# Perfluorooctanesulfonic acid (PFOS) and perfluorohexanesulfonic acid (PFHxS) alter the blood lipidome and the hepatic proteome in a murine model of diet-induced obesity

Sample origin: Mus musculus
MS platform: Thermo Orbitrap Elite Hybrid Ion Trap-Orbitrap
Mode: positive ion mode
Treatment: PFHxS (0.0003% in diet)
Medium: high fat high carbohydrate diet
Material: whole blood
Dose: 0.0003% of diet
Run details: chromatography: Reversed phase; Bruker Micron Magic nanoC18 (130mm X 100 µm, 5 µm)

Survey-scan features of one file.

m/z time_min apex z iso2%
540.332 33.43 1.4e3 - -
381.021 33.43 1.3e3 - -
571.357 33.43 1.3e3 - -
807.517 33.43 1.2e3 2 -
721.942 33.46 5.0e3 - -
655.903 33.46 4.6e3 2 -
383.204 33.46 3.1e3 - -
653.926 33.46 2.7e3 2 -
776.991 33.46 2.6e3 - -
385.092 33.46 2.5e3 - -
527.331 33.46 2.5e3 - -
361.032 33.46 1.8e3 - -
786.006 33.46 1.6e3 - -
532.384 33.46 1.2e3 - -
501.282 33.46 1.2e3 - -
763.490 33.48 3.1e3 2 -
680.895 33.48 2.2e3 - -
708.487 33.48 1.9e3 - -
525.657 33.48 1.3e3 - -
548.348 33.48 1.2e3 - -
691.386 33.48 1.2e3 - -
531.117 33.48 1.1e3 - -
362.024 33.51 3.0e3 - -
700.933 33.51 1.9e3 - -
660.908 33.51 1.7e3 - -
430.888 33.53 5.9e3 - -
357.203 33.53 5.1e3 1 -
678.417 33.53 3.1e3 - -
593.328 33.53 2.4e3 - -
724.419 33.53 2.1e3 - -
365.106 33.53 1.9e3 - -
527.664 33.53 1.8e3 - -
542.340 33.53 1.8e3 - -
415.094 33.53 1.7e3 - -
676.442 33.53 1.5e3 - -
764.495 33.53 1.3e3 - -
768.446 33.53 1.3e3 - -
491.035 33.53 1.2e3 - -
375.214 33.56 2.3e4 - -
414.269 33.56 1.1e4 - -
431.261 33.56 5.9e3 - -
419.240 33.56 4.0e3 - -
733.968 33.56 2.9e3 - -
636.367 33.56 2.2e3 - -
379.209 33.56 2.1e3 - -
503.319 33.56 2.0e3 - -
575.318 33.56 1.4e3 - -
555.007 33.56 1.2e3 - -
441.297 33.59 6.1e3 - -
367.173 33.59 2.7e3 - -
477.282 33.59 2.4e3 - -
658.882 33.59 1.9e3 - -
423.235 33.59 1.9e3 - -
609.399 33.59 1.8e3 - -
421.329 33.59 1.8e3 - -
746.433 33.59 1.7e3 - -
612.378 33.59 1.7e3 - -
351.142 33.59 1.5e3 - -
581.352 33.59 1.5e3 - -
350.088 33.59 1.4e3 - -
356.266 33.59 1.2e3 - -
453.209 33.59 1.1e3 - -
377.230 33.62 9.3e3 1 -
379.172 33.62 2.0e3 - -
785.504 33.62 2.0e3 - -
409.256 33.62 1.5e3 - -
405.189 33.62 1.5e3 - -
387.097 33.62 1.2e3 - -
399.021 33.66 9.0e3 1 -
719.966 33.66 3.5e3 2 -
744.457 33.66 2.9e3 - -
634.391 33.66 2.2e3 - -
747.468 33.66 1.9e3 - -
409.115 33.66 1.9e3 - -
788.483 33.66 1.8e3 - -
614.354 33.66 1.6e3 - -
382.044 33.66 1.2e3 - -
699.929 33.70 4.6e3 - -
401.036 33.70 4.0e3 - -
475.018 33.70 3.9e3 1 -
406.139 33.70 1.8e3 - -
631.915 33.70 1.7e3 - -
367.069 33.70 1.7e3 - -
636.869 33.70 1.5e3 - -
589.864 33.70 1.3e3 - -
807.516 33.70 1.3e3 - -
670.406 33.70 1.3e3 - -
395.080 33.70 1.2e3 - -
571.690 33.70 1.2e3 - -
674.909 33.70 1.2e3 - -
455.225 33.73 1.3e4 1 -
394.301 33.73 6.3e3 - -
415.232 33.73 4.2e3 - -
365.136 33.73 3.5e3 - -
373.220 33.73 3.1e3 - -
503.134 33.73 3.0e3 - -
449.287 33.73 2.8e3 - -
766.470 33.73 2.6e3 - -
469.329 33.73 2.5e3 - -
360.264 33.73 2.5e3 - -
664.461 33.73 2.1e3 - -
426.291 33.73 2.0e3 - -
387.155 33.73 1.9e3 - -
397.183 33.73 1.9e3 - -
473.251 33.73 1.5e3 - -
535.324 33.73 1.4e3 - -
561.339 33.73 1.4e3 - -
363.141 33.73 1.4e3 - -
570.862 33.73 1.3e3 - -
437.251 33.73 1.1e3 - -
365.193 33.81 4.0e3 - -
611.877 33.81 2.2e3 - -
421.220 33.81 2.0e3 - -
417.224 33.81 1.9e3 - -
433.256 33.81 1.9e3 - -
512.988 33.81 1.8e3 - -
353.146 33.81 1.6e3 - -
393.188 33.81 1.6e3 - -
503.654 33.81 1.3e3 - -
398.041 33.81 1.2e3 - -
697.452 33.88 4.7e3 - -
373.199 33.88 3.8e3 - -
722.444 33.88 3.7e3 2 -
385.235 33.88 3.2e3 - -
787.981 33.88 2.0e3 - -
547.681 33.88 1.9e3 - -
353.194 33.88 1.8e3 - -
375.178 33.88 1.8e3 - -
431.240 33.88 1.7e3 - -
358.048 33.88 1.5e3 - -
359.218 33.96 7.5e3 1 -
700.431 33.96 3.4e3 - -
658.380 33.96 2.7e3 - -
352.267 33.96 2.5e3 - -
407.204 33.96 2.0e3 - -
744.959 33.96 1.7e3 - -
533.096 33.96 1.6e3 - -
595.158 33.96 1.5e3 - -
361.162 33.96 1.5e3 - -
567.047 33.96 1.5e3 - -
449.251 33.96 1.4e3 - -
562.690 33.96 1.3e3 - -
809.994 33.96 1.2e3 - -
479.111 34.01 2.8e4 1 -
353.173 34.01 1.4e4 - -
429.261 34.01 1.0e4 - -
389.251 34.01 8.2e3 - -
353.248 34.01 6.3e3 - -
351.214 34.01 6.3e3 - -
351.178 34.01 5.9e3 - -
395.259 34.01 4.5e3 - -
371.258 34.01 3.3e3 - -
702.406 34.01 2.6e3 - -
387.250 34.01 2.6e3 - -
369.188 34.01 2.3e3 - -
405.225 34.01 2.2e3 - -
389.267 34.01 2.0e3 - -
498.313 34.01 1.3e3 - -
503.298 34.01 1.3e3 - -
491.035 34.01 1.2e3 - -
437.193 34.07 1.9e4 - -
367.136 34.07 1.0e4 - -
415.087 34.07 8.2e3 - -
425.215 34.07 4.9e3 - -
363.178 34.07 3.8e3 - -
459.271 34.07 3.4e3 - -
397.275 34.07 2.6e3 - -
367.209 34.07 2.6e3 - -
365.157 34.07 2.4e3 - -
574.312 34.07 1.8e3 - -
374.114 34.13 1.2e4 - -
425.288 34.13 9.6e3 - -
441.152 34.13 9.4e3 - -
375.155 34.13 6.9e3 - -
401.230 34.13 4.8e3 - -
542.340 34.13 2.1e3 - -
377.193 34.13 2.0e3 - -
415.246 34.13 1.6e3 - -
445.256 34.13 1.5e3 - -
471.219 34.13 1.5e3 - -
381.225 34.13 1.5e3 - -
371.183 34.13 1.4e3 - -
365.266 34.13 1.4e3 - -
575.318 34.13 1.2e3 - -
552.328 34.16 5.0e3 - -
359.326 34.16 2.3e3 - -
373.235 34.16 1.3e3 - -
421.256 34.22 2.2e4 1 -
393.014 34.22 1.4e4 - -
353.100 34.22 6.9e3 - -
480.157 34.22 6.8e3 1 -
375.097 34.22 5.9e3 - -
501.077 34.22 5.5e3 - -
363.253 34.22 4.6e3 - -
381.261 34.22 4.6e3 - -
427.059 34.22 4.0e3 - -
407.241 34.22 2.4e3 - -
512.654 34.22 1.9e3 - -
419.315 34.22 1.6e3 - -
533.341 34.22 1.6e3 - -
443.031 34.22 1.4e3 - -
461.212 34.22 1.4e3 - -
433.219 34.22 1.3e3 - -
369.012 34.22 1.2e3 - -
361.198 34.27 3.3e3 - -
371.316 34.27 3.0e3 - -
395.241 34.27 1.5e3 - -
474.039 34.27 1.5e3 - -
403.283 34.27 1.4e3 - -
371.240 34.30 5.5e3 - -
379.263 34.30 2.8e3 - -
373.104 34.30 2.5e3 - -
435.235 34.30 2.3e3 - -
454.237 34.30 2.2e3 - -
369.125 34.30 1.8e3 - -
556.680 34.30 1.7e3 - -
359.182 34.30 1.6e3 - -
464.306 34.30 1.6e3 - -
757.957 34.30 1.3e3 - -
590.367 34.30 1.2e3 - -
445.313 34.30 1.1e3 - -
431.276 34.32 1.6e4 1 -
365.170 34.32 1.3e4 - -
563.375 34.32 3.9e3 - -
373.274 34.32 3.8e3 - -
441.261 34.32 1.9e3 - -
769.479 34.32 1.5e3 - -
362.280 34.32 1.4e3 - -
455.241 34.32 1.3e3 - -
637.401 34.32 1.3e3 - -
531.129 34.38 1.2e4 1 -
596.143 34.38 4.5e3 - -
713.931 34.38 2.2e3 - -
399.214 34.38 1.5e3 - -
850.249 34.42 2.8e3 1 -
379.245 34.42 1.6e3 - -
554.175 34.47 2.1e4 1 -
372.203 34.47 1.6e4 - -
628.192 34.47 9.7e3 - -
463.303 34.47 6.6e3 - -
760.199 34.47 4.4e3 1 -
630.190 34.47 3.2e3 - -
537.148 34.47 2.8e3 - -
1000.285 34.47 2.3e3 - -
637.126 34.47 1.7e3 - -
399.046 34.47 1.3e3 - -
633.367 34.49 2.0e3 - -
396.068 34.49 1.9e3 - -
459.078 34.55 1.6e3 - -
372.311 34.55 1.5e3 - -
427.068 34.59 3.1e3 - -
370.314 34.59 2.3e3 - -
702.908 34.59 2.1e3 - -
493.047 34.59 1.6e3 - -
700.931 34.59 1.6e3 - -
724.922 34.59 1.6e3 - -
746.934 34.59 1.6e3 - -
497.979 34.59 1.5e3 - -
417.282 34.59 1.5e3 - -
559.323 34.59 1.4e3 - -
398.041 34.59 1.1e3 - -
501.086 34.65 4.7e3 - -
393.210 34.65 3.5e3 - -
417.261 34.65 2.6e3 - -
368.103 34.65 2.5e3 - -
396.062 34.65 1.4e3 - -
504.118 34.72 1.8e4 1 -
395.204 34.72 1.7e3 - -
533.096 34.72 1.6e3 - -
503.084 34.72 1.5e3 - -
361.266 34.72 1.4e3 - -
481.262 34.79 2.8e3 - -
419.277 34.79 2.3e3 - -
387.088 34.79 2.1e3 - -
503.296 34.79 1.3e3 - -
449.168 34.85 1.7e4 1 -
443.151 34.85 7.2e3 - -
403.246 34.85 6.1e3 - -
381.188 34.85 3.5e3 - -
419.227 34.85 1.7e3 - -
545.343 34.85 1.6e3 - -
558.316 34.85 1.4e3 - -
439.230 34.90 7.0e3 1 -
399.240 34.90 4.9e3 - -
627.871 34.90 2.9e3 - -
616.880 34.90 2.9e3 - -
647.407 34.90 2.0e3 - -
375.201 34.90 1.8e3 - -
1089.624 34.90 1.7e3 - -
774.481 34.90 1.6e3 - -
384.329 34.90 1.5e3 - -
475.055 34.90 1.4e3 - -
569.313 34.90 1.4e3 - -
350.144 34.93 4.4e3 - -
638.893 34.93 3.9e3 2 -
437.236 34.93 3.3e3 - -
605.859 34.93 2.6e3 - -
594.866 34.93 2.5e3 - -
675.377 34.93 2.2e3 - -
603.380 34.93 1.7e3 - -
677.394 34.93 1.7e3 - -
727.446 34.93 1.5e3 - -
979.528 34.93 1.4e3 - -
425.157 34.98 2.2e4 1 -
652.393 34.98 4.6e3 2 -
649.883 34.98 3.9e3 2 -
608.367 34.98 3.5e3 2 -
660.906 34.98 3.4e3 2 -
704.932 34.98 3.3e3 2 -
586.354 34.98 3.0e3 - -
691.433 34.98 2.7e3 2 -
715.923 34.98 2.7e3 - -
652.362 34.98 2.6e3 - -
713.445 34.98 2.5e3 2 -
581.365 34.98 2.5e3 - -
674.375 34.98 2.5e3 - -
500.312 34.98 2.0e3 - -
489.302 34.98 1.7e3 - -
525.287 34.98 1.6e3 - -
619.357 34.98 1.5e3 - -
501.318 34.98 1.3e3 - -
696.419 35.00 4.7e3 2 -
630.380 35.00 3.9e3 2 -
671.897 35.00 3.6e3 2 -
669.419 35.00 3.0e3 2 -
718.432 35.00 2.6e3 - -
737.936 35.00 2.5e3 - -
625.392 35.00 2.4e3 - -
564.341 35.00 2.4e3 - -
617.382 35.00 2.1e3 - -
696.388 35.00 2.0e3 - -
641.371 35.00 2.0e3 - -
630.349 35.00 1.9e3 - -
735.460 35.00 1.8e3 2 -
1001.571 35.00 1.8e3 - -
957.545 35.00 1.7e3 - -
913.519 35.00 1.6e3 - -
674.406 35.07 4.1e3 2 -
693.910 35.07 3.8e3 2 -
682.919 35.07 2.7e3 2 -
726.945 35.07 2.4e3 - -
663.384 35.07 1.9e3 - -
447.272 35.07 1.9e3 - -
367.263 35.07 1.8e3 - -
685.396 35.07 1.7e3 - -
740.445 35.07 1.7e3 - -
608.335 35.07 1.7e3 - -
718.401 35.07 1.6e3 - -
759.950 35.07 1.4e3 - -
519.327 35.07 1.3e3 - -
1133.649 35.07 1.3e3 - -
456.358 35.09 4.7e3 - -
532.113 35.09 4.3e3 - -
716.425 35.09 2.1e3 - -
383.258 35.09 1.6e3 - -
1001.286 35.09 1.3e3 - -
423.289 35.13 6.7e3 - -
738.439 35.13 2.1e3 - -
389.267 35.13 1.9e3 - -
1045.597 35.13 1.8e3 - -
353.248 35.13 1.8e3 - -
369.225 35.13 1.6e3 - -
431.261 35.13 1.5e3 - -
735.441 35.13 1.4e3 - -
364.912 35.13 1.2e3 - -
405.261 35.16 5.7e3 - -
518.322 35.16 3.5e3 - -
374.218 35.16 3.1e3 - -
570.359 35.16 1.4e3 - -
431.276 35.21 2.2e4 1 -
373.273 35.21 6.5e3 - -
391.246 35.21 3.1e3 - -
557.172 35.21 1.6e3 - -
397.221 35.21 1.6e3 - -
375.095 35.21 1.5e3 - -
502.087 35.21 1.5e3 - -
369.125 35.21 1.4e3 - -
722.943 35.21 1.3e3 - -
522.136 35.21 1.2e3 - -
475.019 35.21 1.1e3 - -
550.312 35.26 4.1e3 1 -
398.066 35.26 3.1e3 - -
998.286 35.26 3.1e3 1 -
423.236 35.26 1.5e3 - -
453.141 35.26 1.5e3 - -
658.881 35.26 1.5e3 - -
369.241 35.26 1.4e3 - -
788.482 35.26 1.3e3 - -
417.224 35.26 1.1e3 - -
362.913 35.30 2.9e3 - -
433.292 35.30 2.2e3 - -
487.302 35.30 2.2e3 - -
435.272 35.30 1.8e3 - -
543.116 35.30 1.3e3 - -
449.251 35.30 1.3e3 - -
669.905 35.30 1.1e3 - -
425.157 35.35 3.2e4 - -
427.192 35.35 3.1e4 - -
533.097 35.35 2.0e4 1 -
551.107 35.35 5.2e3 - -
